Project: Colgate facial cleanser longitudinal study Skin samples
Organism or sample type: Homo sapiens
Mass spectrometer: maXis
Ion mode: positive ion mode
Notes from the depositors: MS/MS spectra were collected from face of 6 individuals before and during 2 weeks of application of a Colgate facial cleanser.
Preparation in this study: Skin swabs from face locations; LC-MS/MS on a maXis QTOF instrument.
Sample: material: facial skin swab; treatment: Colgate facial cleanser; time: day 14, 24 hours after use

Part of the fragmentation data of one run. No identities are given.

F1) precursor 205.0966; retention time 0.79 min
MZ                    Relative intensity
===========================================
132.0735              38
146.0574              144
146.1027              32
160.0730              34
181.9521              34
186.9622              54
187.0995              78
188.0723              1000
189.0802              111
205.0948              503

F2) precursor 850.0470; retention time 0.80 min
MZ                    Relative intensity
===========================================
232.9138              73
259.9481              68
339.9444              157
357.9526              58
404.9261              58
411.9287              67
451.9514              61
543.9672              69
563.9645              87
675.9894              107
808.0042              1000
808.9920              288
810.0054              73
850.0407              517

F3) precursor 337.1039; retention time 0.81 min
MZ                    Relative intensity
===========================================
135.1170              127
174.0236              111
201.1199              111
225.0663              145
276.1557              87
290.9842              97
295.7463              36
320.9669              95
335.1270              93
335.2585              63
337.1008              1000

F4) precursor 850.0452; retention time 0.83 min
MZ                    Relative intensity
===========================================
167.9462              44
228.9169              57
245.9339              70
254.9710              46
276.9657              46
299.9312              72
299.9505              53
451.9615              109
563.9734              68
675.9832              253
677.0030              52
807.9360              45
808.0065              1000
809.0088              169

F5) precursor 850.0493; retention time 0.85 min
MZ                    Relative intensity
===========================================
228.9081              43
299.9290              132
319.9332              45
320.9126              48
349.9902              45
492.9596              48
523.9620              111
543.9586              181
563.9690              51
675.9833              157
695.9575              43
807.9989              1000
809.0136              212
850.0518              391

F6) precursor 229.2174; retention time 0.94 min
MZ                    Relative intensity
===========================================
82.9531               750
84.0417               533
95.0858               804
97.9887               543
115.0725              652
116.0688              815
118.0812              619
127.1406              522
181.9502              554
183.1076              1000
186.9622              565
190.0492              728
195.1342              652
204.9780              630

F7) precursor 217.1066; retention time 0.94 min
MZ                    Relative intensity
===========================================
93.0691               166
131.0784              150
186.0020              127
207.0363              150
211.2018              97
217.1054              1000

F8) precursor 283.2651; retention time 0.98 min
MZ                    Relative intensity
===========================================
135.1131              225
143.1061              375
169.1283              275
223.0800              510
223.1950              410
225.1073              425
225.2321              420
241.2872              265
243.2365              1000
247.2382              655
265.1405              345
265.1587              405
265.2610              270
267.1728              255

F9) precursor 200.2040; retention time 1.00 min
MZ                    Relative intensity
===========================================
125.0283              367
135.1206              275
181.0849              135
200.2048              1000

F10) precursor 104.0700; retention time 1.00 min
MZ                    Relative intensity
===========================================
104.0679              1000

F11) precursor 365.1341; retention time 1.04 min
MZ                    Relative intensity
===========================================
167.0704              849
198.2253              981
282.1464              1000
299.1840              962
320.1643              754
347.1394              585
361.2513              981
363.1661              264

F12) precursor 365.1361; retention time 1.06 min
MZ                    Relative intensity
===========================================
267.8914              263
295.8784              140
305.2342              149
319.1472              104
321.1278              164
327.1702              203
349.2933              128
362.6837              39
363.1442              107
365.1393              1000
